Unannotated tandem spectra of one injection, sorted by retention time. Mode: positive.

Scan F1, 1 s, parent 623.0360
Mz 393.972; y 13 / Mz 413.979; y 8 / Mz 415.973; y 12 / Mz 455.985; y 15 / Mz 475.993; y 21 / Mz 477.988; y 31 / Mz 540.006; y 85 / Mz 541.011; y 10 / Mz 558.016; y 28 / Mz 623.032; y 100

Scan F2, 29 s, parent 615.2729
Mz 183.033; y 21 / Mz 201.042; y 25 / Mz 219.053; y 26 / Mz 237.065; y 31 / Mz 309.100; y 44 / Mz 327.112; y 62 / Mz 345.121; y 98 / Mz 346.127; y 14 / Mz 363.132; y 100 / Mz 364.134; y 14

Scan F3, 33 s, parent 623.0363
Mz 393.972; y 17 / Mz 413.976; y 11 / Mz 415.974; y 12 / Mz 455.986; y 18 / Mz 475.996; y 14 / Mz 477.989; y 28 / Mz 540.006; y 85 / Mz 541.007; y 8 / Mz 558.018; y 27 / Mz 623.033; y 100

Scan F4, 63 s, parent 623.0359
Mz 331.952; y 7 / Mz 393.971; y 16 / Mz 413.975; y 8 / Mz 455.986; y 13 / Mz 475.993; y 13 / Mz 477.989; y 29 / Mz 540.007; y 81 / Mz 541.006; y 10 / Mz 558.014; y 25 / Mz 623.032; y 100

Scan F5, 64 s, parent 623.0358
Mz 393.969; y 19 / Mz 413.978; y 10 / Mz 415.971; y 11 / Mz 455.984; y 18 / Mz 475.993; y 16 / Mz 477.988; y 30 / Mz 540.006; y 97 / Mz 541.007; y 10 / Mz 558.014; y 30 / Mz 623.030; y 100

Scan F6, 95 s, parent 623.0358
Mz 393.970; y 14 / Mz 413.977; y 12 / Mz 415.972; y 14 / Mz 455.987; y 14 / Mz 475.993; y 17 / Mz 477.989; y 32 / Mz 540.005; y 89 / Mz 541.010; y 13 / Mz 558.015; y 34 / Mz 623.031; y 100

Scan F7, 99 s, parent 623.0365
Mz 331.954; y 10 / Mz 385.068; y 15 / Mz 393.970; y 17 / Mz 447.070; y 10 / Mz 455.988; y 13 / Mz 475.992; y 15 / Mz 477.990; y 30 / Mz 540.006; y 93 / Mz 558.017; y 29 / Mz 623.031; y 100

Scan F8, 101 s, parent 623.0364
Mz 385.071; y 18 / Mz 393.972; y 15 / Mz 403.081; y 10 / Mz 415.974; y 12 / Mz 455.990; y 15 / Mz 475.994; y 19 / Mz 477.989; y 33 / Mz 540.005; y 92 / Mz 558.017; y 34 / Mz 623.032; y 100

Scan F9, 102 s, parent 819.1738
Mz 385.070; y 9 / Mz 403.081; y 10 / Mz 404.084; y 3 / Mz 429.058; y 40 / Mz 430.060; y 10 / Mz 447.071; y 100 / Mz 448.074; y 18 / Mz 465.085; y 5 / Mz 624.112; y 3 / Mz 625.108; y 4

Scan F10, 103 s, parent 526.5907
Mz 178.048; y 87 / Mz 196.061; y 66 / Mz 197.060; y 34 / Mz 252.020; y 33 / Mz 272.043; y 44 / Mz 273.049; y 34 / Mz 332.035; y 100 / Mz 341.036; y 32 / Mz 445.037; y 38 / Mz 485.017; y 52

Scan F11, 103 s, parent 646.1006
Mz 441.036; y 6 / Mz 448.033; y 45 / Mz 448.535; y 22 / Mz 449.038; y 12 / Mz 450.033; y 10 / Mz 450.533; y 7 / Mz 451.044; y 44 / Mz 452.034; y 9 / Mz 469.050; y 26 / Mz 644.011; y 100

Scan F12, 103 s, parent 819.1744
Mz 218.040; y 5 / Mz 385.071; y 17 / Mz 386.074; y 4 / Mz 403.079; y 16 / Mz 404.086; y 5 / Mz 405.061; y 5 / Mz 429.059; y 52 / Mz 430.064; y 18 / Mz 447.069; y 100 / Mz 448.075; y 14

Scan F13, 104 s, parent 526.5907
Mz 128.068; y 21 / Mz 152.069; y 32 / Mz 196.062; y 100 / Mz 252.020; y 43 / Mz 272.046; y 21 / Mz 332.036; y 98 / Mz 447.068; y 31 / Mz 482.978; y 24 / Mz 485.017; y 56 / Mz 500.004; y 22

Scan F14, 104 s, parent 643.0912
Mz 218.041; y 13 / Mz 240.027; y 13 / Mz 445.034; y 100 / Mz 446.038; y 24 / Mz 448.034; y 70 / Mz 448.534; y 37 / Mz 450.027; y 13 / Mz 451.047; y 17 / Mz 463.045; y 14 / Mz 469.050; y 20

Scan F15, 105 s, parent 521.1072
Mz 116.031; y 4 / Mz 226.036; y 11 / Mz 270.027; y 18 / Mz 272.047; y 100 / Mz 273.050; y 16 / Mz 274.048; y 6 / Mz 289.000; y 5 / Mz 308.025; y 7 / Mz 326.038; y 13 / Mz 403.079; y 9

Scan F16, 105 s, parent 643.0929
Mz 196.059; y 16 / Mz 240.029; y 18 / Mz 427.026; y 28 / Mz 445.031; y 100 / Mz 446.027; y 14 / Mz 447.040; y 14 / Mz 448.034; y 92 / Mz 448.535; y 43 / Mz 451.044; y 64 / Mz 469.054; y 35

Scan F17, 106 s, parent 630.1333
Mz 178.047; y 7 / Mz 196.035; y 15 / Mz 196.059; y 16 / Mz 218.041; y 5 / Mz 240.024; y 100 / Mz 241.027; y 11 / Mz 407.063; y 4 / Mz 415.072; y 18 / Mz 416.078; y 7 / Mz 435.069; y 6

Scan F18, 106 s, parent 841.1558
Mz 218.041; y 31 / Mz 240.023; y 11 / Mz 448.033; y 33 / Mz 448.536; y 12 / Mz 451.041; y 100 / Mz 452.047; y 27 / Mz 469.055; y 32 / Mz 470.061; y 20 / Mz 644.013; y 78 / Mz 684.038; y 21

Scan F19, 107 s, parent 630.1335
Mz 196.037; y 13 / Mz 196.060; y 19 / Mz 218.037; y 8 / Mz 240.022; y 100 / Mz 241.029; y 18 / Mz 407.079; y 7 / Mz 412.120; y 6 / Mz 415.074; y 19 / Mz 417.069; y 8 / Mz 435.080; y 7

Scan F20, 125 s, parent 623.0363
Mz 393.972; y 14 / Mz 413.976; y 9 / Mz 415.971; y 10 / Mz 455.986; y 14 / Mz 475.993; y 18 / Mz 477.990; y 32 / Mz 540.005; y 83 / Mz 541.006; y 9 / Mz 558.018; y 27 / Mz 623.032; y 100

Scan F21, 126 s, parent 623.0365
Mz 393.969; y 14 / Mz 413.978; y 11 / Mz 415.971; y 9 / Mz 455.986; y 13 / Mz 475.992; y 18 / Mz 477.989; y 28 / Mz 540.006; y 85 / Mz 541.009; y 12 / Mz 558.017; y 26 / Mz 623.032; y 100

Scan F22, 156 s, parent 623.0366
Mz 393.972; y 10 / Mz 413.977; y 10 / Mz 415.972; y 11 / Mz 455.986; y 16 / Mz 475.991; y 16 / Mz 477.990; y 33 / Mz 540.004; y 83 / Mz 541.008; y 8 / Mz 558.016; y 25 / Mz 623.031; y 100

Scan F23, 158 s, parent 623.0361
Mz 331.952; y 9 / Mz 393.969; y 14 / Mz 413.977; y 9 / Mz 415.972; y 10 / Mz 455.989; y 13 / Mz 475.992; y 20 / Mz 477.989; y 30 / Mz 540.005; y 81 / Mz 558.017; y 28 / Mz 623.032; y 100

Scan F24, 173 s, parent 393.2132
Mz 70.065; y 9 / Mz 116.070; y 9 / Mz 120.079; y 17 / Mz 136.073; y 12 / Mz 157.110; y 7 / Mz 185.160; y 11 / Mz 214.082; y 8 / Mz 234.152; y 7 / Mz 318.122; y 11 / Mz 393.209; y 100

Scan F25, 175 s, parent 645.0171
Mz 230.115; y 19 / Mz 258.104; y 23 / Mz 316.129; y 17 / Mz 317.113; y 21 / Mz 415.238; y 16 / Mz 443.190; y 16 / Mz 530.240; y 21 / Mz 643.285; y 27 / Mz 643.373; y 23 / Mz 645.010; y 100

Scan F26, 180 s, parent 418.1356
Mz 260.119; y 6 / Mz 261.116; y 100 / Mz 262.121; y 20 / Mz 263.126; y 3 / Mz 264.112; y 15 / Mz 265.118; y 5 / Mz 293.115; y 57 / Mz 294.119; y 12 / Mz 418.133; y 37

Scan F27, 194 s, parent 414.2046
Mz 124.073; y 11 / Mz 138.090; y 23 / Mz 168.064; y 11 / Mz 255.113; y 13 / Mz 260.091; y 13 / Mz 260.115; y 14 / Mz 261.125; y 61 / Mz 262.125; y 17 / Mz 273.123; y 46 / Mz 293.116; y 100

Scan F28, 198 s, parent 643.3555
Mz 70.064; y 6 / Mz 72.079; y 4 / Mz 171.113; y 5 / Mz 186.084; y 5 / Mz 213.122; y 8 / Mz 282.076; y 4 / Mz 304.086; y 6 / Mz 514.214; y 4 / Mz 545.030; y 4 / Mz 643.352; y 100

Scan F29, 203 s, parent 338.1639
Mz 76.052; y 29 / Mz 96.078; y 30 / Mz 116.072; y 44 / Mz 120.077; y 31 / Mz 124.075; y 33 / Mz 143.118; y 37 / Mz 174.066; y 31 / Mz 251.112; y 35 / Mz 252.013; y 31 / Mz 338.164; y 100

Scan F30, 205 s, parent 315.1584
Mz 138.086; y 23 / Mz 212.071; y 19 / Mz 233.068; y 34 / Mz 255.074; y 20 / Mz 277.096; y 22 / Mz 283.069; y 100 / Mz 293.141; y 29 / Mz 299.105; y 22 / Mz 301.082; y 77 / Mz 315.154; y 88

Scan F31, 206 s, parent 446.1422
Mz 157.076; y 6 / Mz 158.086; y 7 / Mz 170.082; y 40 / Mz 180.102; y 8 / Mz 185.094; y 100 / Mz 186.098; y 11 / Mz 202.073; y 62 / Mz 203.075; y 9 / Mz 261.125; y 11 / Mz 293.115; y 14

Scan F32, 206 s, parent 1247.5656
Mz 473.212; y 5 / Mz 986.458; y 8 / Mz 1247.555; y 100

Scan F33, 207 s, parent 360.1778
Mz 86.095; y 80 / Mz 124.075; y 17 / Mz 162.053; y 32 / Mz 180.065; y 20 / Mz 180.101; y 22 / Mz 199.175; y 17 / Mz 207.055; y 11 / Mz 227.172; y 22 / Mz 341.146; y 12 / Mz 360.177; y 100

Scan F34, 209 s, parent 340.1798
Mz 84.080; y 12 / Mz 124.075; y 12 / Mz 137.079; y 10 / Mz 164.069; y 8 / Mz 165.070; y 13 / Mz 180.103; y 12 / Mz 315.663; y 10 / Mz 337.673; y 17 / Mz 338.170; y 9 / Mz 340.176; y 100

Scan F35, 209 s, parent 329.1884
Mz 89.057; y 69 / Mz 120.078; y 27 / Mz 124.073; y 28 / Mz 130.069; y 20 / Mz 133.086; y 100 / Mz 138.089; y 27 / Mz 144.080; y 29 / Mz 156.076; y 18 / Mz 180.101; y 50 / Mz 252.913; y 18

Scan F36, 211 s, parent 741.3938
Mz 741.388; y 100

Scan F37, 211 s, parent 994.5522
Mz 671.328; y 5 / Mz 768.377; y 100 / Mz 769.382; y 25 / Mz 770.391; y 9 / Mz 994.548; y 43

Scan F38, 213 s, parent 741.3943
Mz 110.073; y 1 / Mz 180.099; y 1 / Mz 187.105; y 1 / Mz 303.170; y 1 / Mz 304.178; y 1 / Mz 305.151; y 1 / Mz 355.191; y 1 / Mz 436.145; y 1 / Mz 485.292; y 1 / Mz 741.389; y 100

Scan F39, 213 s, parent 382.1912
Mz 69.032; y 7 / Mz 120.081; y 8 / Mz 124.074; y 25 / Mz 179.091; y 6 / Mz 180.101; y 100 / Mz 181.103; y 17 / Mz 202.087; y 7 / Mz 303.169; y 20 / Mz 379.683; y 8 / Mz 382.188; y 69

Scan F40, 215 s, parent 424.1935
Mz 120.081; y 8 / Mz 124.075; y 37 / Mz 180.101; y 100 / Mz 181.103; y 13 / Mz 208.102; y 6 / Mz 209.104; y 13 / Mz 210.110; y 11 / Mz 240.068; y 15 / Mz 301.156; y 9 / Mz 386.078; y 9

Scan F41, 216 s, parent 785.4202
Mz 126.054; y 2 / Mz 138.053; y 1 / Mz 168.067; y 1 / Mz 204.085; y 2 / Mz 261.082; y 1 / Mz 303.168; y 1 / Mz 366.135; y 1 / Mz 457.264; y 2 / Mz 573.331; y 1 / Mz 785.416; y 100

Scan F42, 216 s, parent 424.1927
Mz 84.079; y 4 / Mz 120.081; y 6 / Mz 124.075; y 26 / Mz 138.091; y 4 / Mz 180.100; y 100 / Mz 181.102; y 12 / Mz 208.093; y 9 / Mz 303.167; y 4

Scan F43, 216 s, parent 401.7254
Mz 70.064; y 51 / Mz 84.079; y 50 / Mz 124.073; y 75 / Mz 136.077; y 51 / Mz 180.100; y 100 / Mz 261.122; y 68 / Mz 304.133; y 49 / Mz 375.204; y 61 / Mz 379.172; y 61 / Mz 391.194; y 63

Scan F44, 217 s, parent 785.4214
Mz 204.086; y 6 / Mz 215.137; y 4 / Mz 391.773; y 4 / Mz 459.218; y 5 / Mz 482.087; y 11 / Mz 529.161; y 4 / Mz 614.753; y 5 / Mz 653.449; y 4 / Mz 769.279; y 5 / Mz 785.415; y 100

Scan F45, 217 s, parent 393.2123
Mz 124.075; y 10 / Mz 180.101; y 100 / Mz 181.105; y 11 / Mz 303.169; y 43 / Mz 304.174; y 7

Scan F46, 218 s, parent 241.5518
Mz 67.041; y 21 / Mz 94.052; y 91 / Mz 95.058; y 20 / Mz 140.061; y 11 / Mz 154.065; y 10 / Mz 166.065; y 38 / Mz 167.072; y 100 / Mz 168.079; y 19 / Mz 183.068; y 26 / Mz 215.058; y 23

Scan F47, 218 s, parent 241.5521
Mz 67.041; y 24 / Mz 94.052; y 95 / Mz 95.059; y 16 / Mz 140.061; y 16 / Mz 166.065; y 41 / Mz 167.072; y 100 / Mz 168.079; y 22 / Mz 183.067; y 21 / Mz 199.063; y 13 / Mz 215.057; y 28

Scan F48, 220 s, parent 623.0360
Mz 331.954; y 7 / Mz 393.970; y 13 / Mz 413.976; y 9 / Mz 415.973; y 11 / Mz 455.989; y 16 / Mz 475.992; y 14 / Mz 477.988; y 25 / Mz 540.005; y 100 / Mz 558.016; y 22 / Mz 623.032; y 86

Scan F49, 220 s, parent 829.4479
Mz 205.129; y 2 / Mz 277.152; y 2 / Mz 482.095; y 3 / Mz 602.350; y 2 / Mz 651.220; y 2 / Mz 671.335; y 2 / Mz 825.313; y 2 / Mz 826.486; y 2 / Mz 827.244; y 2 / Mz 829.442; y 100

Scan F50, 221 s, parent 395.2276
Mz 89.058; y 6 / Mz 124.075; y 13 / Mz 133.084; y 10 / Mz 144.075; y 4 / Mz 180.101; y 100 / Mz 181.104; y 15 / Mz 303.170; y 33 / Mz 304.172; y 8

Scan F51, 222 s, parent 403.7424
Mz 89.059; y 38 / Mz 133.085; y 100 / Mz 166.087; y 58 / Mz 177.113; y 33 / Mz 180.100; y 50 / Mz 205.130; y 34 / Mz 207.118; y 25 / Mz 217.107; y 26 / Mz 279.136; y 73 / Mz 381.192; y 26

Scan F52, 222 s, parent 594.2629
Mz 120.078; y 9 / Mz 180.101; y 23 / Mz 274.086; y 9 / Mz 290.080; y 17 / Mz 292.095; y 100 / Mz 293.098; y 11 / Mz 343.165; y 20 / Mz 575.200; y 12 / Mz 576.180; y 8 / Mz 577.196; y 7

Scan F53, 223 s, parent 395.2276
Mz 89.059; y 6 / Mz 112.988; y 3 / Mz 124.074; y 15 / Mz 133.083; y 7 / Mz 180.101; y 100 / Mz 181.105; y 14 / Mz 298.069; y 3 / Mz 303.169; y 42 / Mz 304.172; y 11

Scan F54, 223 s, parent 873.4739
Mz 124.040; y 2 / Mz 317.107; y 2 / Mz 870.172; y 2 / Mz 873.467; y 100

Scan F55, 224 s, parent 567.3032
Mz 133.085; y 3 / Mz 151.097; y 2 / Mz 262.088; y 4 / Mz 304.174; y 2 / Mz 467.243; y 2 / Mz 564.290; y 17 / Mz 564.791; y 9 / Mz 565.291; y 6 / Mz 565.370; y 2 / Mz 567.300; y 100

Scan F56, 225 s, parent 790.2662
Mz 621.158; y 7 / Mz 635.163; y 100 / Mz 635.789; y 4 / Mz 636.164; y 32 / Mz 637.173; y 16 / Mz 653.174; y 6 / Mz 654.181; y 5 / Mz 758.231; y 10 / Mz 760.233; y 6 / Mz 790.255; y 5

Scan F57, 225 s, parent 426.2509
Mz 89.058; y 65 / Mz 124.073; y 58 / Mz 133.085; y 75 / Mz 138.090; y 75 / Mz 166.089; y 46 / Mz 177.113; y 100 / Mz 180.101; y 81 / Mz 298.065; y 53 / Mz 300.129; y 56 / Mz 328.173; y 48

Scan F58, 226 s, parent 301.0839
Mz 78.033; y 8 / Mz 106.028; y 34 / Mz 124.038; y 100 / Mz 124.075; y 6 / Mz 125.040; y 8 / Mz 138.090; y 3 / Mz 180.100; y 12

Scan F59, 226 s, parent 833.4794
Mz 226.949; y 5 / Mz 303.170; y 8 / Mz 563.133; y 4 / Mz 673.898; y 4 / Mz 698.140; y 4 / Mz 720.184; y 4 / Mz 829.452; y 5 / Mz 830.384; y 4 / Mz 830.447; y 5 / Mz 833.474; y 100

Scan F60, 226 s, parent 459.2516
Mz 89.058; y 63 / Mz 124.073; y 49 / Mz 133.087; y 55 / Mz 180.101; y 45 / Mz 186.087; y 45 / Mz 349.182; y 68 / Mz 391.194; y 48 / Mz 414.300; y 100 / Mz 415.306; y 45 / Mz 435.224; y 73

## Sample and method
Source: Homo sapiens
Acquired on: maXis
Preparation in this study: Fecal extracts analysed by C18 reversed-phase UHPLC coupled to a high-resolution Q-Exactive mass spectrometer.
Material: feces
Clinical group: ulcerative colitis
Dataset: IBD Severity Part 2 Human Samples
Tags: Human, IBD, Fecal, Serum
